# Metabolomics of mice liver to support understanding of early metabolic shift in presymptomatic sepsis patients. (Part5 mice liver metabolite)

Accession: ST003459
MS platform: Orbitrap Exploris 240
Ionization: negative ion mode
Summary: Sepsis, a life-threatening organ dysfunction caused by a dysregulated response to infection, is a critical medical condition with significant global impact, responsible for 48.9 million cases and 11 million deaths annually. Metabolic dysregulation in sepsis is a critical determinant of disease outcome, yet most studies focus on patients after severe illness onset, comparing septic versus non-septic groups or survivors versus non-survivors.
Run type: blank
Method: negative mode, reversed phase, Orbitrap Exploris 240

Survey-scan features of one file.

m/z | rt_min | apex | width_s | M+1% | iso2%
349.866 | 13.05 | 4.2e4 | 10 | - | -
278.890 | 13.05 | 4.1e4 | 38 | - | -
251.914 | 13.05 | 3.4e4 | 7 | - | -
316.801 | 13.06 | 6.0e4 | 72 | - | -
358.841 | 13.06 | 5.1e4 | 212 | - | -
624.708 | 13.06 | 3.4e4 | 17 | - | -
407.879 | 13.06 | 2.9e4 | 7 | - | -
333.864 | 13.06 | 2.6e4 | 11 | - | -
526.810 | 13.06 | 2.5e4 | 3 | - | -
518.831 | 13.07 | 4.9e4 | 30 | - | -
482.811 | 13.07 | 2.7e4 | 7 | - | -
591.762 | 13.07 | 2.7e4 | 7 | - | -
276.896 | 13.07 | 2.5e4 | 3 | - | -
519.778 | 13.08 | 3.7e4 | 15 | - | -
525.772 | 13.08 | 3.5e4 | 11 | - | -
304.915 | 13.09 | 5.1e4 | 6 | - | -
149.004 | 13.09 | 4.8e4 | 128 | - | -
257.920 | 13.09 | 4.5e4 | 80 | - | -
154.974 | 13.09 | 3.7e4 | 34 | - | -
464.803 | 13.09 | 3.5e4 | 5 | - | -
498.851 | 13.09 | 3.2e4 | 7 | - | -
260.902 | 13.09 | 3.1e4 | 15 | - | -
433.872 | 13.09 | 2.7e4 | 4 | - | -
579.812 | 13.10 | 3.9e4 | 25 | - | -
594.837 | 13.10 | 3.8e4 | 8 | - | -
155.897 | 13.10 | 3.7e4 | 24 | - | -
190.924 | 13.10 | 3.1e4 | 3 | - | -
215.862 | 13.10 | 2.9e4 | 14 | - | -
669.749 | 13.12 | 3.2e4 | 14 | - | -
256.868 | 13.12 | 3.0e4 | 6 | - | -
539.826 | 13.12 | 2.6e4 | 4 | - | -
156.895 | 13.13 | 3.9e4 | 33 | - | -
517.779 | 13.13 | 3.3e4 | 23 | - | -
203.074 | 13.13 | 3.0e4 | 6 | - | -
101.981 | 13.13 | 3.0e4 | 5 | - | -
209.929 | 13.13 | 2.7e4 | 8 | - | -
324.908 | 13.13 | 2.6e4 | 5 | - | -
287.938 | 13.13 | 2.3e4 | 7 | - | -
463.890 | 13.14 | 4.2e4 | 59 | - | -
233.890 | 13.14 | 4.0e4 | 43 | - | -
